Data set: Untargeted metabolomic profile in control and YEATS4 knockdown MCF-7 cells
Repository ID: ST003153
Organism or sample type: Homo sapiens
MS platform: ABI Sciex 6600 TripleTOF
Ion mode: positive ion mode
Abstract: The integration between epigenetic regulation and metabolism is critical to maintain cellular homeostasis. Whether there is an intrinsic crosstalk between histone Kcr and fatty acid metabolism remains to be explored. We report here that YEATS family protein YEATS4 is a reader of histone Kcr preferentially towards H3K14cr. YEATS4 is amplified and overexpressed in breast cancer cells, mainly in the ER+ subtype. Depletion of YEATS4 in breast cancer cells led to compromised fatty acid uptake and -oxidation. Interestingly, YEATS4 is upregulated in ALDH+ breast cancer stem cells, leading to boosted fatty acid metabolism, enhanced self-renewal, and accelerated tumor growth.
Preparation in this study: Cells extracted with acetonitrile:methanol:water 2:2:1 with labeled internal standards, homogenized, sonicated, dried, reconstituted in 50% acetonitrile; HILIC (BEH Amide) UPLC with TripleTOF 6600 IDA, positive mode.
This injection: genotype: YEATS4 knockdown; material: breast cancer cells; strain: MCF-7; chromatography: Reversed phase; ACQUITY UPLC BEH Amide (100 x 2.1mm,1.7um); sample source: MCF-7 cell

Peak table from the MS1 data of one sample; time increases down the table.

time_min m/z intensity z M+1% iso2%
6.48 784.490 2.2e3 1 52 -
6.48 538.283 2.0e3 - - -
6.48 889.027 1.8e3 - - -
6.48 1135.514 1.8e3 - - -
6.48 368.040 1.8e3 - - -
6.48 152.075 1.7e3 - - -
6.48 862.502 1.7e3 2 81 -
6.48 694.409 1.6e3 - - -
6.48 174.093 1.6e3 - - -
6.48 888.780 1.6e3 - - -
6.48 327.021 1.6e3 - - -
6.50 98.978 9.1e3 - - -
6.50 227.111 7.5e3 1 13 -
6.50 256.104 6.4e3 - - -
6.50 71.953 2.0e3 - - -
6.51 285.131 6.1e3 - - -
6.51 495.200 5.2e3 1 26 -
6.51 473.219 3.7e3 - - -
6.51 144.986 2.9e3 - - -
6.51 178.064 1.9e3 - - -
6.51 511.175 1.9e3 - - -
6.51 937.482 1.7e3 1 56 -
6.52 551.266 6.6e3 1 28 -
6.52 103.958 4.3e3 - - -
6.52 261.155 3.7e3 - - -
6.52 531.217 3.0e3 - - -
6.52 235.102 2.9e3 - - -
6.52 270.155 2.3e3 - - -
6.52 567.242 2.1e3 - - -
6.52 128.074 2.0e3 - - -
6.52 419.132 1.6e3 - - -
6.52 403.200 1.5e3 - - -
6.53 529.282 3.3e3 1 38 -
6.53 513.147 3.3e3 - - -
6.53 267.105 2.5e3 - - -
6.53 670.362 2.2e3 - - -
6.53 681.353 1.8e3 - - -
6.53 323.077 1.8e3 - - -
6.54 260.063 4.0e3 - - -
6.54 536.134 3.9e3 - - -
6.54 241.139 2.6e3 - - -
6.54 1181.078 2.0e3 2 148 -
6.55 316.162 1.4e4 1 14 -
6.55 276.129 1.2e4 1 14 -
6.55 399.203 1.2e4 1 20 -
6.55 622.305 1.1e4 1 28 -
6.55 249.117 6.4e3 - - -
6.55 600.323 6.3e3 - - -
6.55 634.356 5.1e3 1 37 12
6.55 353.950 3.8e3 - - -
6.55 638.282 3.3e3 1 29 -
6.55 582.273 2.8e3 - - -
6.55 298.110 2.6e3 - - -
6.55 62.930 2.3e3 - - -
6.55 498.286 1.7e3 - - -
6.55 558.114 1.6e3 - - -
6.57 236.651 4.6e3 - - -
6.57 472.296 4.3e3 - - -
6.57 328.163 3.0e3 1 21 -
6.57 355.107 2.9e3 - - -
6.57 169.139 2.0e3 - - -
6.57 560.292 1.8e3 - - -
6.58 347.099 1.5e4 - - -
6.58 417.224 6.5e3 - - -
6.58 359.172 4.1e3 - - -
6.58 548.299 4.1e3 2 53 -
6.58 412.715 4.0e3 2 54 -
6.58 444.263 3.8e3 - - -
6.58 342.179 3.7e3 - - -
6.58 373.094 2.7e3 - - -
6.58 1095.592 2.7e3 1 70 -
6.58 435.101 1.7e3 - - -
6.58 824.427 1.7e3 1 51 -
6.59 351.110 1.3e4 - - -
6.59 373.223 8.4e3 - - -
6.59 387.169 5.1e3 - - -
6.59 363.166 4.5e3 - - -
6.59 488.259 3.9e3 1 39 -
6.59 409.150 2.3e3 - - -
6.59 186.083 2.1e3 - - -
6.59 323.115 2.0e3 - - -
6.59 809.910 1.7e3 - - -
6.59 221.086 1.5e3 - - -
6.60 332.088 1.0e4 - - -
6.60 419.205 8.2e3 - - -
6.60 388.210 4.3e3 - - -
6.60 473.778 3.9e3 1 18 -
6.60 733.322 3.4e3 1 43 -
6.60 673.390 2.4e3 - - -
6.62 286.150 5.0e3 - - -
6.62 909.481 2.3e3 1 53 -
6.62 1047.966 1.6e3 - - -
6.63 276.178 1.6e4 1 12 -
6.63 210.094 4.8e3 - - -
6.63 982.441 4.2e3 1 50 -
6.63 317.205 3.1e3 - - -
6.63 249.105 2.9e3 - - -
6.63 455.243 2.4e3 2 39 -
6.63 529.333 2.2e3 1 38 -
6.63 399.161 2.2e3 - - -
